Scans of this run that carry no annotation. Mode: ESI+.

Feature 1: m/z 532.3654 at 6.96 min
(133.080 8) | (143.012 7) | (205.200 9) | (277.181 15) | (291.192 8) | (306.328 8) | (351.107 11) | (391.210 8) | (402.217 7) | (445.414 10) | (486.516 7) | (529.428 9) | (530.400 8) | (532.359 100)

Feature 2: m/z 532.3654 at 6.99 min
(85.106 6) | (158.944 7) | (166.086 10) | (210.113 8) | (223.133 9) | (291.159 5) | (329.237 10) | (441.320 12) | (491.307 6) | (529.361 10) | (530.208 5) | (530.326 6) | (532.358 100)

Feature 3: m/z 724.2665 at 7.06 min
(415.109 4) | (433.126 3) | (667.199 5) | (669.210 4) | (683.238 47) | (684.244 13) | (685.238 19) | (685.441 100) | (686.240 4) | (686.444 30)

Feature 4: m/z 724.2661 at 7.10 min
(433.127 4) | (667.199 4) | (683.237 33) | (684.236 7) | (685.232 14) | (685.441 100) | (686.242 3) | (686.438 36) | (687.447 3)

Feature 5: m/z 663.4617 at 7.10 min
(327.082 11) | (383.142 39) | (384.148 14) | (439.203 47) | (440.211 15) | (441.215 8) | (495.267 100) | (496.275 33) | (497.276 9) | (551.327 81) | (552.337 27) | (607.389 29) | (608.393 18) | (663.462 15)

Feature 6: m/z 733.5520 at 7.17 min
(158.960 9) | (202.922 8) | (313.203 8) | (341.285 10) | (346.296 8) | (376.176 10) | (409.289 10) | (591.509 6) | (688.436 10) | (688.587 8) | (689.444 8) | (733.545 100)

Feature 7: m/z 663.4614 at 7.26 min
(327.080 9) | (383.137 24) | (384.141 7) | (439.202 48) | (440.202 14) | (495.261 100) | (496.262 39) | (497.273 8) | (498.266 5) | (551.326 67) | (552.331 26) | (553.322 8) | (607.389 38) | (608.383 13)

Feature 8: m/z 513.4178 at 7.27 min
(89.007 33) | (143.019 100) | (473.110 35)

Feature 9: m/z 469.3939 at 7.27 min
(172.116 100) | (286.047 19) | (288.023 20) | (311.298 50) | (328.317 24) | (368.355 50) | (369.354 24) | (467.388 23)

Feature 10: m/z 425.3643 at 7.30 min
(271.238 7) | (333.232 6) | (352.253 8) | (354.253 5) | (423.318 18) | (425.359 100)

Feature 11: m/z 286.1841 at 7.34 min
(133.053 7) | (146.066 9) | (159.064 8) | (160.031 6) | (174.056 17) | (175.064 46) | (186.057 83) | (188.072 17) | (200.071 7) | (202.086 7) | (203.104 7) | (214.090 7) | (284.335 14) | (286.182 100)

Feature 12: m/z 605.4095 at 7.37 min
(179.069 14) | (207.063 21) | (208.071 11) | (225.075 57) | (260.163 10) | (272.162 13) | (274.174 11) | (309.212 11) | (493.286 24) | (545.377 24) | (547.384 10) | (602.441 26) | (603.446 16) | (605.406 100)

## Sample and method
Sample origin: Pseudomonas aeruginosa
MS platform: microTOF LC
This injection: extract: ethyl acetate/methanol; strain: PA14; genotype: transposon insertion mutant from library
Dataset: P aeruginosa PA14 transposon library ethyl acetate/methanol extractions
